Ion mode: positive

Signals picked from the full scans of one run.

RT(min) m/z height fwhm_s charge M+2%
0.94 713.701 1.6e1 2 - -
0.95 1391.446 3.7e1 3 - -
0.95 112.051 3.7e1 3 - -
0.95 259.088 3.5e1 2 - -
0.95 204.093 2.7e1 4 - -
0.95 115.040 2.6e1 4 - -
0.95 106.051 1.4e1 4 - -
0.96 491.177 3.2e1 3 - -
0.96 1067.335 2.6e1 2 - -
0.96 133.063 2.2e1 5 - -
0.96 839.149 2.1e1 4 - -
0.96 515.131 1.6e1 4 - -
0.98 397.044 2.6e1 5 - -
1.00 517.004 4.6e1 4 - -
1.00 495.016 3.8e1 6 - -
1.01 324.014 2.2e1 6 - -
1.01 503.033 1.0e1 5 - -
1.01 123.056 8.1e0 5 - -
1.01 277.978 3.7e1 6 - -
1.01 533.058 1.6e1 3 - -
1.01 521.117 1.2e1 3 - -
1.01 106.055 1.0e1 4 - -
1.03 275.996 4.1e1 4 - -
1.03 138.060 2.0e1 7 - -
1.03 433.021 1.9e1 4 - -
1.03 636.950 9.1e0 4 - -
1.04 499.117 1.2e1 4 - -
1.05 393.989 1.5e1 6 - -
1.06 189.041 1.3e1 3 - -
1.07 261.052 3.1e1 4 - -
1.07 185.014 2.2e1 8 - -
1.07 233.976 9.1e0 6 - -
1.08 543.131 1.9e1 6 - -
1.08 215.015 1.0e1 7 - -
1.09 115.042 1.5e1 10 - -
1.09 189.045 1.5e1 3 - -
1.10 157.017 4.7e1 6 - -
1.11 129.023 1.0e1 4 - -
1.12 148.063 2.6e1 10 - -
1.12 348.068 2.1e1 4 - -
1.12 145.049 1.1e1 4 - -
1.12 143.034 9.1e0 7 - -
1.12 205.955 2.5e1 9 - -
1.12 130.051 2.2e1 5 - -
1.12 362.996 2.0e1 3 - -
1.12 231.972 1.4e1 4 - -
1.13 322.975 2.9e1 5 - -
1.15 229.042 8.7e0 3 - -
1.16 276.122 4.7e1 3 - -
1.16 261.055 2.8e1 7 - -
1.16 147.079 1.6e1 7 - -
1.18 277.026 2.0e1 4 - -
1.18 114.974 1.2e1 5 - -
1.21 514.136 8.1e0 4 - -
1.22 113.968 2.9e1 5 - -
1.23 127.040 1.2e1 5 - -
1.23 115.041 1.2e1 4 - -
1.23 277.106 3.3e1 4 - -
1.25 152.062 3.2e1 7 - -
1.26 152.059 2.7e1 4 - -
1.26 157.020 1.4e1 5 - -
1.29 101.024 1.4e1 5 - -
1.30 277.036 3.6e1 5 - -
1.30 112.054 3.3e1 2 - -
1.30 189.040 1.8e1 6 - -
1.30 111.028 1.3e1 3 - -
1.30 402.008 1.0e1 3 - -
1.30 115.054 8.3e0 4 - -
1.31 136.065 2.4e1 5 - -
1.31 173.097 1.4e1 2 - -
1.32 124.042 2.2e1 3 - -
1.33 130.970 2.4e1 14 - -
1.33 143.962 1.3e1 8 - -
1.34 141.962 4.6e1 14 - -
1.35 123.013 1.0e1 3 - -
1.37 222.070 1.9e1 5 - -
1.38 261.064 3.1e1 4 - -
1.38 222.064 1.8e1 5 - -
1.40 465.982 1.7e1 6 - -
1.40 373.974 8.3e0 4 - -
1.40 141.964 4.1e1 8 - -
1.40 314.982 1.2e1 3 - -
1.41 191.025 2.2e1 5 - -
1.41 247.052 1.7e1 4 - -
1.42 130.049 1.5e1 3 - -
1.43 104.056 3.6e1 4 - -
1.44 113.964 2.5e1 3 - -
1.47 123.014 2.7e1 3 - -
1.47 443.960 2.5e1 3 - -
1.47 187.028 1.8e1 4 - -
1.47 445.992 1.1e1 4 - -
1.47 243.992 9.1e0 3 - -
1.48 673.178 3.2e1 3 - -
1.48 442.986 2.0e1 3 - -
1.48 568.142 1.7e1 3 - -
1.48 104.110 1.3e1 6 - -
1.48 441.991 1.0e1 3 - -
1.48 106.050 8.1e0 5 - -
1.49 189.128 2.9e1 3 - -
1.49 175.030 2.9e1 4 - -
1.49 338.092 2.5e1 5 - -
1.49 187.117 2.2e1 5 - -
1.50 175.026 3.4e1 5 - -
1.50 263.958 1.9e1 5 - -
1.50 291.955 1.9e1 3 - -
1.50 643.169 1.3e1 5 - -
1.51 187.109 2.4e1 4 - -
1.51 175.115 1.8e1 2 - -
1.51 201.958 2.8e1 4 - -
1.54 185.010 1.2e1 3 - -
1.55 114.976 1.2e1 5 - -
1.55 130.013 1.0e1 5 - -
1.57 113.964 2.7e1 4 - -
1.58 229.160 2.0e1 4 - -
1.58 332.139 1.7e1 5 - -
1.58 184.061 8.1e0 3 - -
1.59 256.136 1.5e1 4 - -
1.61 514.130 1.6e1 13 - -
1.62 228.974 3.5e1 3 - -
1.62 130.968 3.2e1 7 - -
1.63 130.971 2.9e1 18 - -
1.64 166.063 2.2e1 3 - -
1.64 323.089 1.6e1 6 - -
1.65 124.050 2.7e1 7 - -
1.66 147.043 1.3e1 3 - -
1.66 385.086 9.1e0 4 - -
1.67 128.951 2.3e1 5 - -
1.67 121.065 1.8e1 5 - -
1.68 158.007 9.1e0 4 - -
1.69 143.961 1.8e1 12 - -
1.69 127.041 1.5e1 5 - -
1.69 229.033 1.3e1 4 - -
1.70 644.171 9.1e0 5 - -
1.71 117.938 1.6e1 15 - -
1.73 186.962 1.7e1 8 - -
1.73 305.972 9.1e0 6 - -
1.74 158.965 5.0e1 21 - -
1.74 385.092 1.1e1 2 - -
1.75 139.027 1.0e1 3 - -
1.77 143.964 1.6e1 6 - -
1.79 128.954 3.4e1 22 - -
1.80 330.061 4.6e1 6 - -
1.80 643.170 8.1e0 4 - -
1.81 145.936 1.5e1 6 - -
1.81 104.107 9.1e0 4 - -
1.82 635.202 1.7e1 3 - -
1.83 112.960 9.1e0 6 - -
1.83 186.962 1.6e1 3 - -
1.83 182.964 1.0e1 5 - -
1.85 205.039 3.8e1 3 - -
1.86 229.160 4.1e1 6 - -
1.87 145.016 1.3e1 5 - -
1.88 355.077 4.4e1 4 - -
1.88 213.980 2.4e1 3 - -
1.88 666.069 1.8e1 3 - -
1.88 219.141 1.8e1 4 - -
1.89 289.978 4.8e1 2 - -
1.89 408.006 4.1e1 2 - -
1.89 152.060 3.9e1 4 - -
1.89 130.052 3.1e1 2 - -
1.89 538.136 2.1e1 6 - -
1.89 259.050 2.1e1 4 - -
1.89 189.003 1.0e1 3 - -
1.89 189.959 3.6e1 5 - -
1.90 113.967 3.8e1 7 - -
1.91 241.159 3.8e1 7 - -
1.91 219.052 1.3e1 5 - -
1.92 159.031 9.1e0 8 - -
1.93 186.960 2.0e1 4 - -
1.93 259.046 1.7e1 3 - -
1.93 145.019 1.1e1 5 - -
1.94 169.017 3.4e1 4 - -
1.95 116.072 9.1e0 3 - -
1.96 252.071 1.3e1 2 - -
1.97 158.006 1.7e1 10 - -
1.97 270.008 8.1e0 4 - -
1.98 130.969 2.9e1 10 - -
1.98 115.974 1.1e1 6 - -
1.99 128.954 2.9e1 4 - -
1.99 247.137 2.4e1 3 - -
1.99 121.065 1.1e1 3 - -
2.00 114.968 1.0e1 3 - -
2.01 111.029 1.2e1 4 - -
2.01 139.024 1.0e1 4 - -
2.02 308.089 8.1e0 3 - -
2.04 261.065 1.3e1 4 - -
2.04 117.935 1.1e1 5 - -
2.05 116.073 2.3e1 4 - -
2.05 288.204 1.2e1 3 - -
2.05 127.048 8.3e0 2 - -
2.06 186.083 1.2e1 3 - -
2.07 130.966 3.7e1 3 - -
2.09 241.163 1.6e1 6 - -
2.11 145.933 1.5e1 9 - -
2.12 334.166 4.6e1 3 - -
2.12 184.066 2.0e1 4 - -
2.13 143.967 1.0e1 3 - -
2.15 115.968 1.1e1 13 - -
2.17 112.962 1.7e1 6 - -
2.17 145.055 8.1e0 4 - -
2.18 114.970 1.3e1 4 - -
2.19 186.962 2.8e1 4 - -
2.19 111.018 1.3e1 3 - -
2.20 143.959 1.0e1 5 - -
2.20 169.979 9.1e0 5 - -
2.21 568.131 2.9e1 3 - -
2.21 221.098 1.5e1 3 - -
2.21 117.937 1.4e1 8 - -
2.21 481.101 1.2e1 4 - -
2.22 130.011 1.3e1 5 - -
2.22 142.967 9.1e0 5 - -
2.23 150.059 5.0e1 3 - -
2.24 130.972 3.6e1 5 - -
2.24 269.117 1.9e1 2 - -
2.24 115.964 1.0e1 6 - -
2.25 128.954 3.6e1 21 - -
2.25 145.932 1.2e1 7 - -
2.26 158.003 2.2e1 7 - -
2.27 158.007 2.5e1 20 - -
2.27 114.976 1.2e1 4 - -
2.29 253.124 1.1e1 2 - -
2.33 189.128 2.7e1 2 - -
2.33 203.059 1.3e1 7 - -
2.34 143.038 9.0e0 5 - -
2.35 117.940 1.2e1 10 - -
2.39 130.970 4.7e1 35 - -
2.39 186.964 2.6e1 3 - -
2.39 115.964 8.3e0 4 - -
2.40 179.053 1.4e1 7 - -
2.42 102.017 8.8e0 8 - -
2.44 139.028 9.1e0 6 - -
2.46 247.134 4.7e1 2 - -
2.46 145.931 1.5e1 6 - -
2.48 100.510 9.1e0 3 - -
2.49 186.960 2.6e1 9 - -
2.49 114.972 1.2e1 13 - -
2.49 158.008 2.3e1 3 - -
2.50 452.182 1.1e1 3 - -
2.50 110.014 8.8e0 3 - -
2.51 116.073 1.8e1 3 - -
2.51 161.963 1.1e1 4 - -
2.55 103.057 4.1e1 3 - -
2.55 107.051 1.8e1 2 - -
2.55 112.962 1.2e1 4 - -
2.56 452.166 1.4e1 3 - -
2.58 141.964 3.9e1 12 - -
2.59 137.063 3.9e1 2 - -
2.60 338.098 1.8e1 5 - -
2.60 344.089 1.0e1 2 - -
2.60 130.012 9.0e0 4 - -
2.60 434.162 3.1e1 5 - -
2.60 311.130 1.9e1 4 - -
2.60 338.109 1.5e1 4 - -
2.61 159.969 1.0e1 8 - -
2.62 115.972 1.0e1 6 - -
2.63 158.008 1.8e1 7 - -
2.64 215.141 8.1e0 7 - -
2.65 200.146 9.1e0 3 - -
2.66 142.967 8.1e0 4 - -
2.66 261.048 1.9e1 4 - -
2.67 145.931 1.5e1 3 - -
2.67 355.105 9.1e0 4 - -
2.69 111.021 1.9e1 13 - -
2.71 100.508 8.1e0 8 - -
2.72 404.154 3.4e1 3 - -
2.74 130.007 1.1e1 6 - -
2.75 201.124 1.5e1 3 - -
2.76 182.972 9.5e0 3 - -
2.77 158.005 2.5e1 9 - -
2.77 156.966 1.2e1 5 - -
2.77 130.012 1.3e1 5 - -
2.78 159.035 1.0e1 3 - -
2.81 145.931 1.3e1 18 - -
2.81 110.017 1.1e1 7 - -
2.81 102.015 9.1e0 9 - -
2.82 141.961 4.1e1 22 - -
2.82 114.971 1.3e1 3 - -
2.83 130.015 9.1e0 6 - -
2.83 111.983 9.1e0 5 - -
2.86 233.153 4.8e1 3 - -
2.86 259.040 2.3e1 4 - -
2.86 132.105 1.3e1 3 - -
2.88 189.124 1.2e1 3 - -
2.88 159.966 8.1e0 6 - -
2.90 130.967 4.8e1 6 - -
2.91 360.207 1.5e1 3 - -
2.91 112.020 8.1e0 6 - -
2.92 363.170 9.1e0 3 - -
2.93 342.217 1.7e1 4 - -
2.94 319.138 4.0e1 4 - -
2.94 141.965 3.3e1 5 - -
2.99 130.011 1.0e1 9 - -
2.99 100.509 9.1e0 9 - -
3.00 115.966 1.1e1 4 - -
3.02 143.960 9.1e0 2 - -
3.04 158.005 2.4e1 8 - -
3.04 117.962 8.1e0 6 - -
3.05 141.962 3.2e1 2 - -
3.06 206.054 1.5e1 3 - -
3.10 111.021 2.7e1 19 - -
3.10 112.019 9.5e0 8 - -
3.10 186.960 2.8e1 8 - -
3.13 112.958 1.3e1 7 - -
3.14 141.962 4.2e1 17 - -
3.14 229.163 2.6e1 5 - -
3.14 110.020 1.1e1 16 - -
3.14 230.159 8.1e0 5 - -
3.15 112.016 9.4e0 5 - -
3.17 130.008 1.2e1 3 - -
3.18 130.970 5.0e1 7 - -
3.18 156.971 1.1e1 4 - -
3.19 102.018 1.0e1 4 - -
3.19 156.967 9.6e0 7 - -
3.20 209.094 2.2e1 3 - -
3.21 186.960 2.6e1 4 - -
3.21 593.208 2.1e1 2 - -
3.21 192.063 2.1e1 5 - -
3.22 207.069 1.5e1 3 - -
3.22 159.967 8.1e0 5 - -
3.23 307.172 4.6e1 3 - -
3.23 115.966 1.4e1 5 - -
3.24 128.954 4.3e1 47 - -
3.25 237.129 1.8e1 3 - -
3.25 166.089 8.1e0 4 - -
3.28 158.006 2.6e1 16 - -
3.29 112.019 1.1e1 6 - -
3.30 186.959 3.1e1 16 - -
3.30 102.014 9.1e0 4 - -
3.31 374.236 1.5e1 2 - -
3.31 117.935 1.4e1 8 - -
3.31 112.959 1.1e1 6 - -
3.31 236.942 8.1e0 8 - -
3.33 139.989 9.1e0 2 - -
3.34 227.166 9.1e0 4 - -
3.35 111.019 3.6e1 5 - -
3.36 182.969 1.0e1 3 - -
3.37 599.158 3.3e1 3 - -
3.41 551.919 1.3e1 3 - -
3.44 236.942 8.1e0 6 - -
3.46 147.050 1.2e1 4 - -
3.46 581.150 8.1e0 4 - -
3.47 112.017 1.6e1 16 - -
3.48 111.987 2.1e1 6 - -
3.48 128.956 4.3e1 6 - -
3.48 145.935 1.2e1 5 - -
3.51 611.159 3.6e1 3 - -
3.51 130.016 1.0e1 4 - -
3.51 117.938 8.1e0 9 - -
3.52 186.961 3.3e1 23 - -
3.52 139.023 9.1e0 4 - -
3.53 115.970 1.1e1 7 - -
3.54 347.133 3.0e1 3 - -
3.54 143.039 8.8e0 4 - -
3.55 117.095 2.5e1 3 - -
3.56 436.173 2.6e1 5 - -
3.57 438.191 4.3e1 2 - -
3.57 279.145 1.3e1 3 - -
3.58 154.990 1.4e1 5 - -
3.59 645.120 1.3e1 3 - -
3.60 603.133 2.7e1 2 - -
3.60 680.069 2.2e1 3 - -
3.60 583.803 1.2e1 4 - -
3.61 1161.289 3.6e1 4 - -
3.61 634.059 2.7e1 3 - -
3.61 318.037 1.3e1 2 - -
3.61 612.120 1.1e1 3 - -
3.62 436.180 3.4e1 6 - -
3.62 110.018 1.3e1 12 - -
3.62 597.154 1.2e1 5 - -
3.62 481.121 1.0e1 3 - -
3.62 596.107 8.5e0 5 - -
3.63 145.933 1.8e1 7 - -
3.63 159.969 9.1e0 5 - -
3.66 156.972 1.0e1 9 - -
3.67 158.006 3.1e1 7 - -
3.69 130.010 1.2e1 6 - -
3.69 169.983 1.1e1 8 - -
3.70 141.964 2.6e1 2 - -
3.70 147.048 1.0e1 4 - -
3.70 401.166 3.4e1 4 - -
3.72 743.206 1.9e1 4 - -
3.75 111.021 3.2e1 57 - -
3.75 406.169 2.0e1 5 - -
3.75 145.932 1.3e1 3 - -
3.75 112.959 9.1e0 4 - -
3.76 114.975 1.2e1 5 - -
3.79 924.133 1.9e1 3 - -
3.80 1795.371 2.2e1 3 - -
3.80 598.141 2.2e1 5 - -
3.80 1184.279 1.4e1 2 - -
3.81 609.117 3.0e1 5 - -
3.81 636.063 1.3e1 4 - -
3.81 629.122 1.4e1 6 - -
3.81 685.074 9.1e0 3 - -
3.84 111.987 1.4e1 8 - -
3.86 635.063 3.9e1 3 - -
3.86 406.169 2.9e1 5 - -
3.86 338.548 2.6e1 4 2 -
3.86 130.011 1.0e1 8 - -
3.86 544.030 9.1e0 7 - -
